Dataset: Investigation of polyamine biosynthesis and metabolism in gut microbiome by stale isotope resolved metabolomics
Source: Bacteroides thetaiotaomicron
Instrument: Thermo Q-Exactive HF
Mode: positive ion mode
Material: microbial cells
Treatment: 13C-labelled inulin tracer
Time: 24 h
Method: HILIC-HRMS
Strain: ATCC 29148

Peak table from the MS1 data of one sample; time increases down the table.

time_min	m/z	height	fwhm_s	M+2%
3.88	263.142	6.5e5	15	-
3.88	376.223	2.6e5	22	-
3.88	158.154	2.6e5	42	-
3.89	246.243	2.0e6	18	-
3.89	675.675	1.4e6	52	-
3.89	537.165	9.5e5	40	-
3.89	185.115	7.8e5	29	-
3.89	253.152	6.8e5	11	-
3.89	254.154	3.9e5	21	-
3.89	438.413	2.8e5	33	-
3.89	234.196	2.6e5	17	-
3.90	255.219	3.3e5	20	-
3.92	118.086	2.5e6	8	-
3.95	111.092	8.8e5	10	-
3.95	265.154	5.8e5	14	-
3.95	197.128	4.7e5	13	-
3.95	247.246	3.1e5	17	-
3.96	64.016	8.9e5	27	-
3.98	262.237	9.9e5	15	-
3.98	342.238	6.6e5	17	-
3.98	115.095	2.8e5	18	-
3.99	451.425	4.8e5	20	-
4.00	310.173	2.7e5	10	-
4.03	106.086	3.9e5	3	-
4.05	441.332	2.2e6	13	-
4.05	536.165	2.1e6	39	-
4.05	360.194	1.1e6	17	-
4.05	244.191	9.8e5	7	-
4.05	130.086	9.1e5	10	-
4.05	439.291	7.3e5	11	-
4.05	150.091	7.2e5	10	-
4.05	222.112	3.0e5	7	-
4.06	288.191	3.3e6	10	-
4.06	328.223	2.0e6	12	7
4.06	332.217	1.7e6	12	-
4.06	111.092	9.8e5	8	-
4.06	652.402	8.2e5	8	-
4.06	538.163	7.1e5	38	-
4.06	610.184	7.0e5	40	-
4.06	399.260	5.2e5	13	-
4.06	111.056	4.3e5	13	-
4.06	433.243	3.6e5	12	-
4.06	461.242	3.6e5	8	-
4.06	302.207	1.2e6	9	-
4.06	151.096	8.9e5	8	-
4.06	663.349	6.5e5	5	-
4.06	444.281	2.9e5	7	-
4.07	385.244	2.9e6	7	-
4.07	433.265	6.1e5	8	-
4.07	158.063	5.7e5	9	-
4.07	491.286	5.5e5	10	-
4.07	416.355	4.0e5	5	-
4.07	168.123	3.9e5	9	-
4.07	122.097	3.4e5	17	-
4.07	373.244	3.2e5	5	-
4.08	318.202	1.1e6	6	-
4.08	426.202	7.0e5	6	-
4.08	289.195	4.8e5	10	-
4.08	271.238	4.0e5	7	-
4.08	564.282	3.2e5	5	-
4.09	222.173	5.4e5	11	-
4.11	477.270	3.0e6	6	5
4.11	302.196	2.6e6	8	-
4.11	359.228	2.0e6	5	-
4.11	282.134	1.5e6	3	-
4.11	411.260	1.2e6	6	-
4.11	332.658	7.7e5	6	-
4.11	110.060	5.8e5	6	-
4.11	334.176	4.4e5	6	-
4.11	375.202	4.3e5	6	-
4.11	318.147	4.3e5	2	-
4.11	62.055	4.1e5	5	-
4.11	226.216	3.3e5	6	-
4.11	322.176	3.2e5	3	-
4.12	421.208	2.7e6	6	-
4.12	131.118	2.7e6	3	-
4.12	304.132	2.7e6	8	-
4.12	274.176	2.3e6	3	-
4.12	302.171	2.1e6	13	-
4.12	106.086	2.1e6	5	-
4.12	304.186	2.1e6	4	-
4.12	378.202	2.1e6	4	-
4.12	74.060	2.0e6	2	-
4.12	236.116	2.0e6	5	-
4.12	102.092	1.8e6	4	-
4.12	294.144	1.5e6	6	-
4.12	300.191	1.5e6	5	-
4.12	553.334	1.2e6	8	-
4.12	361.207	1.2e6	5	-
4.12	267.134	1.1e6	5	-
4.12	330.202	1.1e6	5	-
4.12	364.186	1.1e6	6	-
4.12	280.129	1.1e6	8	-
4.12	320.181	1.1e6	8	-
4.12	442.266	1.1e6	6	-
4.12	281.149	1.1e6	4	-
4.12	134.081	9.4e5	5	-
4.12	387.223	9.0e5	8	-
4.12	375.223	7.9e5	7	-
4.12	368.229	7.9e5	6	-
4.12	320.162	7.5e5	9	-
4.12	79.022	7.4e5	5	-
4.12	165.102	7.2e5	4	-
4.12	416.250	7.0e5	6	-
4.12	389.239	6.6e5	6	-
4.12	136.076	6.6e5	4	-
4.12	188.128	6.5e5	5	-
4.12	383.228	6.5e5	5	-
4.12	190.121	6.1e5	4	-
4.12	531.299	6.0e5	6	-
4.12	304.165	5.7e5	4	-
4.12	454.266	5.4e5	3	-
4.12	358.216	5.1e5	7	-
4.12	427.254	5.0e5	8	-
4.12	244.227	5.0e5	9	-
4.12	456.281	4.9e5	4	-
4.12	354.213	4.8e5	5	-
4.12	293.161	4.5e5	5	-
4.12	361.196	4.5e5	3	-
4.12	435.223	4.4e5	8	-
4.12	334.197	3.6e5	5	-
4.12	315.202	3.5e5	3	-
4.12	69.071	3.2e5	4	-
4.12	328.212	3.2e5	3	-
4.12	211.144	3.0e5	2	-
4.12	308.160	2.9e5	5	-
4.13	279.134	3.3e6	13	-
4.13	123.055	3.2e6	5	-
4.13	316.186	3.0e6	6	21
4.13	221.095	3.0e6	4	-
4.13	306.144	2.9e6	5	-
4.13	253.118	2.7e6	7	-
4.13	171.113	1.9e6	4	-
4.13	60.045	1.9e6	4	-
4.13	302.150	1.7e6	5	-
4.13	207.080	1.6e6	11	-
4.13	83.061	1.4e6	4	-
4.13	326.208	1.4e6	5	-
4.13	86.061	1.3e6	4	-
4.13	428.250	1.3e6	6	-
4.13	213.123	1.3e6	6	-
4.13	143.118	1.1e6	4	-
4.13	376.186	1.0e6	6	-
4.13	97.040	8.6e5	4	-
4.13	188.139	8.0e5	3	-
4.13	295.165	7.9e5	4	-
4.13	329.149	7.7e5	2	-
4.13	147.076	7.4e5	3	-
4.13	174.112	7.0e5	5	-
4.13	281.160	6.9e5	4	-
4.13	258.145	6.6e5	9	-
4.13	197.128	6.3e5	5	-
4.13	134.027	6.2e5	9	-
4.13	304.874	5.9e5	4	-
4.13	129.102	5.9e5	5	-
4.13	258.170	5.9e5	4	-
4.13	342.213	4.3e5	5	-
4.13	115.087	4.2e5	6	-
4.13	675.353	3.9e5	6	-
4.13	582.324	3.9e5	4	-
4.13	426.234	3.7e5	4	-
4.13	464.250	3.6e5	4	-
4.13	409.187	3.5e5	6	-
4.13	231.134	3.4e5	8	-
4.13	610.355	3.4e5	5	-
4.13	91.055	3.4e5	10	-
4.13	261.090	3.0e5	8	-
4.13	60.384	3.0e5	2	-
4.13	249.107	3.0e5	2	-
4.13	204.137	2.9e5	3	-
4.13	167.118	2.9e5	5	-
4.13	206.175	2.6e6	5	-
4.13	117.102	1.9e6	4	-
4.13	170.081	1.7e6	10	-
4.13	116.071	1.6e6	4	-
4.13	218.084	1.6e6	6	-
4.13	440.250	1.5e6	6	-
4.13	269.106	1.4e6	6	-
4.13	164.082	1.3e6	3	-
4.13	126.055	1.2e6	6	-
4.13	124.039	1.2e6	4	-
4.13	72.081	1.1e6	5	-
4.13	150.112	1.1e6	3	-
4.13	227.139	9.5e5	4	-
4.13	239.114	8.9e5	7	-
4.13	181.097	8.7e5	4	-
4.13	204.123	8.3e5	7	-
4.13	131.049	8.3e5	11	-
4.13	168.093	7.8e5	8	-
4.13	169.097	7.3e5	6	-
4.13	137.107	7.1e5	5	-
4.13	84.081	7.1e5	4	-
4.13	97.076	7.0e5	3	-
4.13	146.081	6.8e5	12	-
4.13	160.097	6.7e5	3	-
4.13	114.055	6.7e5	5	-
4.13	450.234	6.6e5	3	-
4.13	412.219	6.2e5	5	-
4.13	125.071	5.9e5	6	-
4.13	288.155	5.9e5	5	-
4.13	127.087	5.7e5	6	-
4.13	379.197	5.6e5	6	-
4.13	110.072	5.5e5	6	-
4.13	216.136	5.3e5	5	-
4.13	143.081	5.3e5	5	-
4.13	70.065	4.8e5	5	-
4.13	141.066	4.5e5	7	-
4.13	146.060	4.4e5	5	-
4.13	489.270	3.5e5	9	-
4.13	314.171	3.0e5	6	-
4.13	77.039	2.9e5	8	-
4.14	228.134	3.2e6	6	-
4.14	199.108	3.0e6	7	-
4.14	226.118	2.5e6	5	-
4.14	195.076	2.3e6	5	-
4.14	377.181	1.9e6	6	-
4.14	214.118	1.8e6	8	-
4.14	243.134	1.8e6	8	-
4.14	282.119	1.6e6	5	-
4.14	150.077	1.5e6	6	-
4.14	155.081	1.2e6	9	-
4.14	245.149	1.0e6	9	-
4.14	427.197	1.0e6	4	-
4.14	140.082	9.7e5	5	-
4.14	312.192	9.6e5	6	-
4.14	225.123	9.3e5	4	-
4.14	154.097	9.3e5	5	-
4.14	70.066	8.8e5	4	-
4.14	308.171	8.7e5	3	-
4.14	89.071	8.3e5	5	-
4.14	157.097	8.0e5	5	-
4.14	408.212	7.9e5	6	-
4.14	511.287	7.0e5	6	-
4.14	209.092	6.7e5	10	-
4.14	186.076	6.6e5	6	-
4.14	393.212	6.5e5	6	-
4.14	231.113	6.3e5	8	-
4.14	183.113	6.2e5	5	-
4.14	488.250	6.2e5	7	-
4.14	267.145	6.0e5	6	-
4.14	403.255	5.9e5	12	-
4.14	460.276	5.7e5	5	-
4.14	199.053	5.7e5	5	-
4.14	377.239	5.7e5	3	-
4.14	184.108	5.6e5	3	-
4.14	197.092	5.3e5	8	-
4.14	474.292	5.3e5	3	-
4.14	230.084	5.2e5	3	-
4.14	296.135	5.2e5	6	-
4.14	324.145	4.9e5	5	-
4.14	195.113	4.9e5	4	-
4.14	113.071	4.9e5	6	-
4.14	140.071	4.9e5	6	-
4.14	470.261	4.9e5	6	-
4.14	436.218	4.6e5	6	-
4.14	209.128	4.4e5	7	-
4.14	230.151	4.3e5	3	-
4.14	234.085	4.1e5	6	-
4.14	403.197	4.0e5	4	-
4.14	407.228	4.0e5	6	-
4.14	554.337	3.8e5	5	-
4.14	429.270	3.8e5	4	-
4.14	397.244	3.6e5	4	-
4.14	371.228	2.9e5	4	-
4.14	596.340	2.8e5	6	-
4.15	326.182	3.3e6	7	-
4.15	357.213	3.1e6	6	-
4.15	317.181	2.7e6	9	-
4.15	414.234	2.6e6	6	-
4.15	185.092	2.1e6	10	-
4.15	539.318	2.0e6	6	-
4.15	242.150	1.8e6	6	-
4.15	400.219	1.8e6	7	-
4.15	347.192	1.7e6	11	-
4.15	530.297	1.6e6	8	-
4.15	340.198	1.6e6	6	-
4.15	242.113	1.4e6	7	-
4.15	554.293	1.2e6	8	-
4.15	556.309	1.2e6	6	-
4.15	166.078	1.1e6	8	-
4.15	394.197	1.1e6	7	-
4.15	404.192	1.0e6	5	-
4.15	402.235	9.4e5	6	-
4.15	261.123	8.6e5	9	-
4.15	576.350	7.5e5	7	-
4.15	453.246	7.0e5	5	-
4.15	674.350	7.0e5	8	-
4.15	245.092	6.8e5	8	-
4.15	465.234	6.4e5	6	-
4.15	211.108	5.8e5	7	-
4.15	417.118	5.4e5	6	-
4.15	654.345	5.4e5	6	-
4.15	386.203	5.3e5	8	-
4.15	575.281	5.0e5	8	-
4.15	373.281	4.9e5	4	-
4.15	446.260	4.8e5	6	-
4.15	287.117	4.7e5	9	-
4.15	128.071	4.6e5	9	-
4.15	303.145	4.4e5	6	-
4.15	417.214	3.9e5	6	-
4.15	525.267	3.9e5	6	-
4.15	354.202	3.8e5	6	-
4.15	393.223	3.8e5	7	-
4.15	472.276	3.7e5	7	-
4.15	401.239	3.7e5	8	-
4.15	370.208	3.6e5	5	-
4.15	305.136	3.6e5	7	-
4.16	329.182	3.0e6	11	-
4.16	383.203	2.8e6	7	-
4.16	451.218	2.0e6	9	-
4.16	444.245	1.8e6	7	-
4.16	182.081	1.4e6	9	-
4.16	563.261	1.4e6	8	-
4.16	471.256	1.3e6	8	-
4.16	397.220	1.2e6	9	-
4.16	508.253	1.1e6	7	-
4.16	331.197	9.2e5	8	-
4.16	365.191	7.7e5	9	-
4.16	306.166	7.5e5	13	-
4.16	457.241	6.8e5	11	-
4.16	330.166	6.6e5	7	-
4.16	441.213	6.6e5	5	-
4.16	522.256	5.4e5	7	-
4.16	504.264	4.7e5	13	-
4.16	380.193	4.7e5	8	-
4.16	336.155	4.6e5	11	-
4.16	411.223	4.1e5	5	-
4.16	411.199	4.0e5	6	-
4.16	552.266	3.5e5	7	-
4.16	324.155	3.5e5	9	-
4.16	374.228	3.3e5	7	-
4.16	456.245	2.8e5	6	-
4.17	430.229	1.4e6	6	-
4.17	166.094	1.2e6	19	-
4.17	497.271	1.2e6	8	-
4.17	527.282	1.2e6	5	-
4.17	655.341	1.0e6	5	-
4.17	356.192	8.3e5	7	-
4.17	422.212	7.5e5	9	-
4.17	201.123	6.7e5	8	-
4.17	586.320	5.3e5	2	-
4.17	166.075	5.0e5	14	-
4.17	614.350	4.8e5	6	-
4.17	300.155	4.7e5	8	-
4.17	388.219	4.4e5	7	-
4.17	584.303	4.4e5	6	-
4.17	553.298	4.0e5	6	-
4.17	229.097	3.7e5	6	-
4.17	226.082	3.6e5	8	-
4.17	202.053	3.1e5	7	-
4.17	274.119	2.7e5	11	-
4.17	366.177	2.5e5	6	-
4.18	359.192	1.7e6	10	-
4.18	373.208	1.2e6	9	-
4.18	491.250	1.0e6	7	-
4.18	166.208	9.6e5	6	-
4.18	165.963	9.5e5	5	-
4.18	501.267	7.7e5	9	-
4.18	524.247	6.8e5	8	-
4.18	417.234	6.7e5	12	-
4.18	499.251	6.5e5	10	-
4.18	357.177	5.1e5	12	-
4.18	664.307	4.8e5	7	-
4.18	470.243	4.6e5	9	-
4.18	683.372	4.3e5	4	-
4.18	585.324	3.9e5	6	-
4.18	431.250	3.8e5	9	-
4.18	488.271	3.5e5	7	-
4.18	481.229	3.5e5	5	-
4.18	401.203	3.5e5	24	-
4.18	470.333	3.3e5	6	-
4.18	371.193	3.0e5	10	-
4.18	283.140	2.9e5	6	-
4.19	351.176	1.5e6	8	-
4.19	276.155	1.4e6	13	-
4.19	571.254	9.1e5	7	-
4.19	286.139	8.6e5	9	-
4.19	316.129	6.5e5	6	-
4.19	277.118	4.9e5	9	-
4.19	443.225	4.7e5	9	-
4.19	407.192	4.6e5	9	-
4.19	340.187	4.5e5	10	-
4.19	514.286	4.4e5	5	-
4.19	576.803	4.4e5	10	-
4.19	447.244	4.3e5	9	-
4.19	234.134	3.2e5	10	-
4.19	139.050	3.0e5	6	-
4.19	416.214	3.0e5	9	-
4.19	165.468	3.0e5	7	-
4.19	431.213	2.8e5	6	-
4.19	758.407	2.7e5	3	-
4.19	748.368	2.6e5	12	-
4.20	475.222	1.3e6	7	-
4.20	220.118	7.7e5	10	-
4.20	395.203	6.7e5	8	-
4.20	310.128	6.4e5	7	-
4.20	569.292	6.2e5	15	-
4.20	473.237	3.8e5	12	-
4.20	238.107	2.6e5	11	-
4.21	469.240	1.8e6	10	-
